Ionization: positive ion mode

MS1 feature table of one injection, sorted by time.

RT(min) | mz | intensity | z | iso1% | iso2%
14.08 | 439.390 | 4.1e1 | - | - | -
14.08 | 434.364 | 3.5e1 | - | - | -
14.09 | 526.422 | 1.2e2 | - | - | -
14.09 | 297.083 | 5.6e1 | - | - | -
14.09 | 446.113 | 4.5e1 | - | - | -
14.10 | 440.380 | 9.5e1 | - | - | -
14.10 | 487.367 | 4.3e1 | - | - | -
14.10 | 480.438 | 3.9e1 | - | - | -
14.10 | 421.349 | 3.7e1 | - | - | -
14.11 | 791.571 | 3.5e1 | 1 | 40 | -
14.11 | 445.114 | 1.1e2 | - | - | -
14.11 | 482.398 | 9.2e1 | - | - | -
14.11 | 659.507 | 6.3e1 | - | - | -
14.11 | 463.120 | 6.1e1 | - | - | -
14.11 | 464.422 | 5.8e1 | - | - | -
14.11 | 615.469 | 5.5e1 | - | - | -
14.11 | 496.409 | 4.8e1 | 1 | 48 | -
14.11 | 447.111 | 4.1e1 | 1 | 39 | -
14.12 | 562.518 | 4.2e1 | - | - | -
14.12 | 616.455 | 3.4e1 | - | - | -
14.13 | 487.354 | 3.7e1 | - | - | -
14.14 | 454.390 | 7.9e1 | - | - | -
14.14 | 424.380 | 6.7e1 | - | - | -
14.14 | 536.501 | 4.5e1 | - | - | -
14.16 | 453.410 | 4.1e1 | - | - | -
14.16 | 377.321 | 3.4e1 | - | - | -
14.16 | 496.432 | 7.3e1 | - | - | -
14.16 | 408.355 | 6.1e1 | - | - | -
14.16 | 448.377 | 4.6e1 | - | - | -
14.17 | 186.982 | 8.6e1 | - | - | -
14.18 | 615.476 | 5.4e1 | - | - | -
14.18 | 498.404 | 4.1e1 | - | - | -
14.19 | 661.211 | 1.2e2 | - | - | -
14.19 | 702.524 | 1.1e2 | - | - | -
14.19 | 143.963 | 8.8e1 | - | - | -
14.19 | 498.399 | 5.1e1 | - | - | -
14.19 | 556.434 | 3.8e1 | - | - | -
14.20 | 438.387 | 1.3e2 | 1 | 37 | -
14.20 | 661.218 | 1.2e2 | - | - | -
14.20 | 462.403 | 5.8e1 | - | - | -
14.20 | 483.403 | 5.0e1 | - | - | -
14.20 | 412.383 | 4.2e1 | - | - | -
14.20 | 520.472 | 3.6e1 | - | - | -
14.20 | 560.502 | 3.4e1 | - | - | -
14.21 | 448.388 | 4.7e1 | - | - | -
14.21 | 422.371 | 4.7e1 | - | - | -
14.21 | 488.400 | 4.2e1 | - | - | -
14.21 | 506.461 | 3.9e1 | 1 | 46 | -
14.21 | 502.425 | 3.4e1 | - | - | -
14.22 | 522.495 | 5.2e1 | - | - | -
14.22 | 440.417 | 5.1e1 | - | - | -
14.22 | 678.237 | 4.9e1 | - | - | -
14.22 | 485.380 | 3.5e1 | - | - | -
14.22 | 588.542 | 3.4e1 | - | - | -
14.22 | 356.384 | 5.7e1 | - | - | -
14.22 | 478.431 | 5.3e1 | - | - | -
14.22 | 465.398 | 5.2e1 | - | - | -
14.22 | 451.404 | 3.9e1 | - | - | -
14.22 | 672.508 | 3.4e1 | - | - | -
14.23 | 465.407 | 5.3e1 | - | - | -
14.24 | 510.489 | 4.8e1 | - | - | -
14.24 | 542.416 | 4.1e1 | - | - | -
14.24 | 550.524 | 4.1e1 | - | - | -
14.25 | 703.517 | 5.5e1 | - | - | -
14.25 | 462.396 | 5.4e1 | - | - | -
14.25 | 243.886 | 5.1e1 | - | - | -
14.25 | 490.427 | 4.5e1 | - | - | -
14.25 | 590.548 | 3.6e1 | - | - | -
14.25 | 411.366 | 3.5e1 | - | - | -
14.26 | 716.531 | 3.8e1 | - | - | -
14.27 | 504.449 | 4.0e1 | - | - | -
14.27 | 421.346 | 3.8e1 | - | - | -
14.27 | 455.403 | 3.5e1 | - | - | -
14.27 | 566.552 | 3.5e1 | - | - | -
14.27 | 570.451 | 1.2e2 | 1 | 49 | -
14.27 | 424.380 | 7.7e1 | - | - | -
14.27 | 536.509 | 4.5e1 | - | - | -
14.27 | 422.364 | 4.4e1 | - | - | -
14.27 | 453.415 | 4.2e1 | - | - | -
14.27 | 546.495 | 3.6e1 | - | - | -
14.28 | 424.372 | 7.2e1 | - | - | -
14.28 | 468.377 | 4.0e1 | - | - | -
14.29 | 746.539 | 6.0e1 | - | - | -
14.29 | 540.442 | 5.3e1 | - | - | -
14.29 | 506.452 | 4.9e1 | - | - | -
14.29 | 474.392 | 4.7e1 | - | - | -
14.29 | 524.499 | 4.5e1 | - | - | -
14.29 | 141.958 | 4.1e1 | - | - | -
14.29 | 502.429 | 3.8e1 | - | - | -
14.29 | 434.369 | 3.5e1 | - | - | -
14.30 | 528.409 | 7.7e1 | - | - | -
14.30 | 496.423 | 7.5e1 | - | - | -
14.30 | 476.415 | 7.1e1 | - | - | -
14.30 | 480.446 | 5.0e1 | - | - | -
14.30 | 576.534 | 4.8e1 | - | - | -
14.30 | 790.560 | 3.9e1 | - | - | -
14.31 | 534.492 | 5.0e1 | - | - | -
14.32 | 522.489 | 4.0e1 | - | - | -
14.32 | 608.608 | 3.4e1 | - | - | -
14.32 | 592.569 | 3.4e1 | - | - | -
14.33 | 450.398 | 8.3e1 | - | - | -
14.33 | 422.367 | 5.3e1 | - | - | -
14.33 | 412.381 | 3.8e1 | - | - | -
14.33 | 284.910 | 5.9e1 | - | - | -
14.33 | 564.538 | 5.2e1 | - | - | -
14.34 | 487.369 | 4.2e1 | - | - | -
14.34 | 510.491 | 4.0e1 | - | - | -
14.34 | 760.555 | 3.6e1 | - | - | -
14.35 | 462.403 | 7.0e1 | - | - | -
14.36 | 494.452 | 5.3e1 | - | - | -
14.36 | 790.573 | 4.6e1 | - | - | -
14.36 | 546.485 | 3.7e1 | - | - | -
14.37 | 145.956 | 3.7e1 | - | - | -
14.37 | 620.590 | 3.4e1 | - | - | -
14.38 | 141.985 | 7.5e1 | - | - | -
14.38 | 442.426 | 3.5e1 | - | - | -
14.38 | 465.407 | 7.5e1 | - | - | -
14.38 | 454.434 | 6.5e1 | - | - | -
14.38 | 453.410 | 4.7e1 | - | - | -
14.38 | 628.482 | 3.8e1 | - | - | -
14.38 | 377.324 | 3.6e1 | - | - | -
14.38 | 540.545 | 3.5e1 | - | - | -
14.38 | 495.455 | 3.4e1 | - | - | -
14.39 | 112.519 | 6.2e1 | - | - | -
14.39 | 436.390 | 4.9e1 | - | - | -
14.39 | 396.339 | 4.6e1 | - | - | -
14.39 | 790.566 | 4.2e1 | - | - | -
14.39 | 394.343 | 3.9e1 | 1 | 42 | -
14.39 | 474.400 | 3.8e1 | - | - | -
14.40 | 482.397 | 9.7e1 | - | - | -
14.40 | 560.512 | 4.5e1 | 1 | 51 | -
14.40 | 427.396 | 3.7e1 | - | - | -
14.41 | 512.405 | 5.9e1 | - | - | -
14.41 | 534.486 | 5.3e1 | - | - | -
14.41 | 672.513 | 4.1e1 | - | - | -
14.42 | 592.554 | 3.4e1 | - | - | -
14.43 | 284.907 | 4.7e1 | - | - | -
14.43 | 144.984 | 3.5e1 | - | - | -
14.44 | 498.396 | 7.0e1 | - | - | -
14.44 | 462.402 | 6.6e1 | - | - | -
14.44 | 564.531 | 6.6e1 | - | - | -
14.44 | 556.446 | 5.2e1 | - | - | -
14.44 | 443.326 | 4.9e1 | - | - | -
14.44 | 572.420 | 4.4e1 | - | - | -
14.44 | 542.437 | 4.0e1 | - | - | -
14.44 | 421.347 | 3.7e1 | - | - | -
14.45 | 408.358 | 7.0e1 | - | - | -
14.45 | 448.386 | 5.9e1 | 1 | 49 | -
14.46 | 534.496 | 5.6e1 | - | - | -
14.46 | 440.342 | 5.2e1 | - | - | -
14.46 | 606.583 | 4.2e1 | - | - | -
14.46 | 380.325 | 3.6e1 | - | - | -
14.46 | 399.299 | 3.4e1 | - | - | -
14.47 | 490.428 | 8.0e1 | - | - | -
14.47 | 408.362 | 6.6e1 | - | - | -
14.47 | 453.413 | 6.5e1 | - | - | -
14.47 | 532.467 | 5.4e1 | - | - | -
14.47 | 746.548 | 4.9e1 | - | - | -
14.47 | 584.470 | 4.7e1 | 1 | 48 | -
14.47 | 574.521 | 4.5e1 | - | - | -
14.47 | 401.282 | 4.2e1 | - | - | -
14.47 | 588.528 | 3.8e1 | - | - | -
14.47 | 507.464 | 3.5e1 | - | - | -
14.48 | 488.418 | 5.3e1 | - | - | -
14.48 | 604.577 | 4.4e1 | - | - | -
14.48 | 527.416 | 3.7e1 | - | - | -
14.48 | 486.394 | 3.4e1 | - | - | -
14.49 | 528.409 | 8.8e1 | - | - | -
14.49 | 616.569 | 4.2e1 | - | - | -
14.49 | 628.488 | 4.0e1 | - | - | -
14.49 | 423.351 | 5.6e1 | - | - | -
14.49 | 510.492 | 4.8e1 | - | - | -
14.49 | 615.484 | 4.5e1 | - | - | -
14.49 | 149.024 | 4.2e1 | - | - | -
14.49 | 367.184 | 4.0e1 | - | - | -
14.49 | 602.552 | 3.8e1 | - | - | -
14.50 | 182.965 | 1.3e2 | - | - | -
14.50 | 438.390 | 1.2e2 | - | - | -
14.50 | 410.351 | 8.6e1 | - | - | -
14.50 | 436.386 | 6.9e1 | - | - | -
14.50 | 604.556 | 4.6e1 | - | - | -
14.50 | 474.401 | 4.3e1 | - | - | -
14.50 | 577.537 | 3.6e1 | - | - | -
14.50 | 489.408 | 3.4e1 | - | - | -
14.50 | 646.609 | 3.3e1 | - | - | -
14.50 | 377.315 | 3.3e1 | - | - | -
14.51 | 143.963 | 8.4e1 | - | - | -
14.51 | 422.366 | 5.8e1 | - | - | -
14.51 | 165.989 | 3.7e1 | - | - | -
14.52 | 526.419 | 1.1e2 | - | - | -
14.52 | 616.456 | 3.6e1 | - | - | -
14.53 | 482.423 | 1.2e2 | - | - | -
14.53 | 548.498 | 5.8e1 | - | - | -
14.53 | 556.429 | 5.7e1 | - | - | -
14.53 | 456.446 | 4.3e1 | - | - | -
14.53 | 469.440 | 4.1e1 | - | - | -
14.53 | 414.402 | 3.5e1 | - | - | -
14.54 | 439.393 | 5.3e1 | - | - | -
14.55 | 467.429 | 6.0e1 | - | - | -
14.55 | 576.531 | 5.6e1 | - | - | -
14.55 | 516.442 | 4.8e1 | - | - | -
14.55 | 481.453 | 4.3e1 | - | - | -
14.55 | 412.388 | 4.0e1 | - | - | -
14.55 | 470.456 | 3.8e1 | - | - | -
14.55 | 564.541 | 6.6e1 | - | - | -
14.55 | 142.992 | 3.8e1 | - | - | -
14.56 | 436.380 | 7.5e1 | - | - | -
14.56 | 588.540 | 4.7e1 | - | - | -
14.56 | 537.503 | 4.0e1 | - | - | -
14.57 | 566.542 | 6.8e1 | - | - | -
14.57 | 488.410 | 6.4e1 | - | - | -
14.57 | 562.516 | 5.9e1 | - | - | -
14.57 | 580.565 | 5.9e1 | - | - | -
14.57 | 505.448 | 4.5e1 | - | - | -
14.57 | 602.546 | 4.3e1 | - | - | -
14.58 | 614.479 | 1.2e2 | - | - | -
14.58 | 243.885 | 6.6e1 | 1 | 17 | -
14.58 | 448.391 | 5.9e1 | - | - | -
14.58 | 527.420 | 4.5e1 | - | - | -
14.58 | 523.492 | 3.5e1 | - | - | -
14.59 | 550.525 | 6.6e1 | - | - | -
14.59 | 584.468 | 5.1e1 | - | - | -
14.59 | 394.339 | 4.3e1 | - | - | -
14.60 | 544.465 | 3.7e1 | - | - | -
14.60 | 593.569 | 3.4e1 | - | - | -
14.60 | 481.445 | 5.9e1 | - | - | -
14.60 | 401.288 | 4.6e1 | - | - | -
14.60 | 535.491 | 4.0e1 | - | - | -
14.60 | 437.384 | 3.7e1 | - | - | -
14.61 | 493.445 | 6.1e1 | - | - | -
14.61 | 500.404 | 4.2e1 | - | - | -
14.62 | 467.436 | 6.6e1 | - | - | -
14.62 | 474.395 | 5.0e1 | - | - | -
14.62 | 526.515 | 4.0e1 | - | - | -
14.62 | 525.499 | 3.7e1 | - | - | -
14.62 | 591.554 | 3.4e1 | - | - | -
14.63 | 570.450 | 1.2e2 | 1 | 57 | -
14.63 | 538.514 | 7.0e1 | - | - | -
14.63 | 479.431 | 5.5e1 | - | - | -
14.63 | 540.435 | 5.1e1 | - | - | -
14.63 | 582.573 | 4.5e1 | - | - | -
14.63 | 533.478 | 3.6e1 | - | - | -
14.64 | 450.401 | 9.3e1 | - | - | -
14.64 | 284.911 | 5.8e1 | - | - | -
14.64 | 396.336 | 5.7e1 | - | - | -
14.64 | 440.345 | 5.2e1 | - | - | -
14.64 | 527.430 | 5.0e1 | - | - | -
14.64 | 618.579 | 4.9e1 | - | - | -
14.64 | 551.510 | 4.5e1 | - | - | -
14.64 | 441.417 | 4.3e1 | - | - | -
14.65 | 454.425 | 1.3e2 | - | - | -
14.65 | 488.418 | 6.7e1 | 1 | 49 | -
14.65 | 422.362 | 5.3e1 | - | - | -
14.65 | 634.610 | 4.8e1 | - | - | -
14.65 | 455.435 | 4.6e1 | - | - | -
14.65 | 394.347 | 4.2e1 | - | - | -
14.66 | 426.401 | 6.4e1 | - | - | -
14.66 | 423.345 | 5.9e1 | - | - | -
14.66 | 540.540 | 5.2e1 | - | - | -
14.66 | 443.324 | 5.0e1 | - | - | -
14.66 | 746.552 | 4.2e1 | - | - | -
14.66 | 141.961 | 3.5e1 | - | - | -
14.66 | 460.379 | 3.4e1 | - | - | -
14.66 | 243.888 | 7.1e1 | - | - | -
14.66 | 445.324 | 4.3e1 | - | - | -
14.66 | 523.494 | 4.1e1 | - | - | -
14.66 | 421.347 | 4.0e1 | - | - | -
14.66 | 412.387 | 3.9e1 | - | - | -
14.66 | 589.539 | 3.8e1 | - | - | -
14.66 | 553.545 | 3.7e1 | - | - | -
14.66 | 499.394 | 3.5e1 | - | - | -
14.66 | 543.441 | 3.4e1 | - | - | -
14.66 | 498.497 | 3.3e1 | - | - | -
14.67 | 424.372 | 9.0e1 | - | - | -
14.67 | 566.553 | 6.4e1 | - | - | -
14.67 | 498.392 | 6.4e1 | - | - | -
14.67 | 604.570 | 5.7e1 | - | - | -
14.67 | 565.537 | 4.9e1 | - | - | -
14.67 | 521.469 | 3.9e1 | - | - | -
14.67 | 541.441 | 3.6e1 | - | - | -
14.67 | 427.398 | 3.4e1 | - | - | -
14.68 | 637.288 | 1.3e2 | - | - | -
14.68 | 256.263 | 1.3e2 | - | - | -
14.68 | 186.980 | 7.5e1 | - | - | -
14.68 | 145.957 | 4.8e1 | - | - | -
14.68 | 531.467 | 3.8e1 | - | - | -
14.68 | 475.397 | 3.6e1 | - | - | -
14.68 | 577.530 | 3.6e1 | - | - | -
14.69 | 410.347 | 8.9e1 | - | - | -
14.69 | 408.359 | 6.4e1 | - | - | -
14.69 | 477.412 | 4.3e1 | - | - | -
14.69 | 654.317 | 4.2e1 | - | - | -
14.69 | 616.579 | 3.8e1 | - | - | -
14.70 | 564.532 | 8.9e1 | - | - | -
14.70 | 467.427 | 7.9e1 | - | - | -
14.70 | 441.412 | 5.6e1 | - | - | -
14.70 | 491.436 | 4.8e1 | - | - | -
14.71 | 584.475 | 5.9e1 | - | - | -
14.71 | 620.599 | 5.9e1 | - | - | -
14.71 | 573.476 | 5.2e1 | - | - | -
14.71 | 503.425 | 4.9e1 | - | - | -
14.71 | 486.400 | 4.6e1 | - | - | -
14.71 | 245.885 | 3.5e1 | - | - | -
14.71 | 158.965 | 3.4e1 | - | - | -
14.71 | 465.409 | 7.5e1 | - | - | -
14.71 | 530.456 | 6.5e1 | - | - | -
14.71 | 366.316 | 5.9e1 | - | - | -
14.71 | 602.546 | 5.6e1 | - | - | -
14.71 | 598.487 | 4.4e1 | - | - | -
14.71 | 554.451 | 3.6e1 | - | - | -
14.72 | 590.557 | 6.2e1 | - | - | -
14.72 | 495.467 | 5.9e1 | - | - | -
14.72 | 245.879 | 4.2e1 | - | - | -
14.72 | 596.603 | 4.1e1 | - | - | -
14.72 | 142.991 | 4.1e1 | - | - | -
14.72 | 411.360 | 3.8e1 | - | - | -
14.73 | 469.439 | 5.7e1 | - | - | -
14.73 | 484.475 | 4.9e1 | - | - | -
14.73 | 144.986 | 4.3e1 | - | - | -
14.74 | 606.574 | 6.0e1 | - | - | -
14.74 | 746.548 | 4.9e1 | - | - | -
14.74 | 498.486 | 4.2e1 | - | - | -
14.74 | 421.339 | 3.6e1 | - | - | -
14.75 | 566.544 | 7.3e1 | - | - | -
14.75 | 542.446 | 6.7e1 | - | - | -
14.75 | 284.909 | 6.0e1 | - | - | -
14.75 | 561.512 | 3.5e1 | - | - | -
14.75 | 609.591 | 3.4e1 | - | - | -
14.76 | 540.443 | 7.1e1 | - | - | -
14.76 | 632.594 | 5.7e1 | - | - | -
14.76 | 443.337 | 4.0e1 | - | - | -
14.76 | 142.995 | 3.5e1 | - | - | -
14.76 | 475.391 | 3.4e1 | - | - | -
14.77 | 440.414 | 1.1e2 | - | - | -
14.77 | 528.410 | 1.1e2 | - | - | -
14.77 | 436.383 | 6.5e1 | - | - | -
14.77 | 500.414 | 4.4e1 | - | - | -
14.77 | 380.330 | 4.4e1 | - | - | -
14.77 | 624.613 | 4.0e1 | - | - | -
14.77 | 453.411 | 6.9e1 | - | - | -
14.77 | 485.378 | 5.5e1 | - | - | -
14.77 | 463.398 | 4.5e1 | - | - | -
14.77 | 648.622 | 4.1e1 | - | - | -
14.77 | 434.368 | 4.1e1 | - | - | -
14.78 | 497.467 | 4.8e1 | - | - | -
14.78 | 412.381 | 3.4e1 | - | - | -
14.79 | 483.457 | 4.8e1 | - | - | -
14.80 | 608.586 | 6.7e1 | - | - | -
14.80 | 439.396 | 5.0e1 | - | - | -
14.80 | 335.275 | 4.8e1 | - | - | -
14.80 | 554.555 | 4.8e1 | - | - | -
14.80 | 531.449 | 4.2e1 | - | - | -
14.80 | 513.407 | 4.0e1 | - | - | -
14.80 | 615.466 | 4.0e1 | - | - | -
14.80 | 409.362 | 3.4e1 | - | - | -
14.81 | 614.477 | 1.2e2 | - | - | -
14.81 | 462.399 | 7.4e1 | - | - | -
14.81 | 582.575 | 5.7e1 | - | - | -
14.81 | 551.522 | 5.0e1 | - | - | -
14.81 | 517.445 | 4.2e1 | - | - | -
14.81 | 420.346 | 3.4e1 | - | - | -
14.82 | 455.426 | 7.2e1 | - | - | -
14.82 | 141.960 | 3.7e1 | - | - | -
14.82 | 592.566 | 7.9e1 | - | - | -
14.82 | 497.474 | 5.1e1 | - | - | -
14.82 | 660.618 | 4.3e1 | - | - | -
14.82 | 601.494 | 4.1e1 | - | - | -
14.82 | 401.278 | 3.9e1 | - | - | -
14.83 | 564.534 | 9.0e1 | - | - | -
14.83 | 620.592 | 6.6e1 | - | - | -
14.83 | 628.522 | 6.5e1 | - | - | -
14.83 | 702.511 | 6.0e1 | - | - | -
14.83 | 474.397 | 5.9e1 | - | - | -
14.83 | 571.462 | 5.6e1 | - | - | -
14.83 | 622.607 | 5.4e1 | - | - | -
14.83 | 605.567 | 5.3e1 | - | - | -
14.83 | 446.363 | 4.5e1 | - | - | -
14.83 | 591.541 | 4.4e1 | - | - | -
14.83 | 427.395 | 3.9e1 | - | - | -
14.84 | 658.493 | 7.9e1 | - | - | -
14.84 | 512.405 | 7.4e1 | - | - | -
14.84 | 366.311 | 5.6e1 | - | - | -
14.84 | 603.540 | 4.0e1 | - | - | -
14.84 | 475.399 | 3.9e1 | - | - | -
14.84 | 619.581 | 3.3e1 | - | - | -
14.85 | 496.470 | 1.2e2 | - | - | -
14.85 | 606.581 | 7.8e1 | - | - | -
14.85 | 473.369 | 3.9e1 | - | - | -
14.85 | 149.025 | 3.9e1 | - | - | -
14.86 | 574.518 | 8.4e1 | - | - | -
14.86 | 488.413 | 7.3e1 | - | - | -
14.86 | 540.434 | 6.7e1 | - | - | -
14.86 | 568.574 | 4.9e1 | - | - | -
14.86 | 335.276 | 4.8e1 | - | - | -
14.87 | 425.380 | 4.4e1 | - | - | -
14.87 | 500.411 | 4.4e1 | - | - | -
14.87 | 412.388 | 4.1e1 | - | - | -
14.87 | 265.252 | 3.8e1 | - | - | -
14.87 | 626.558 | 3.3e1 | - | - | -
14.88 | 614.484 | 1.2e2 | - | - | -
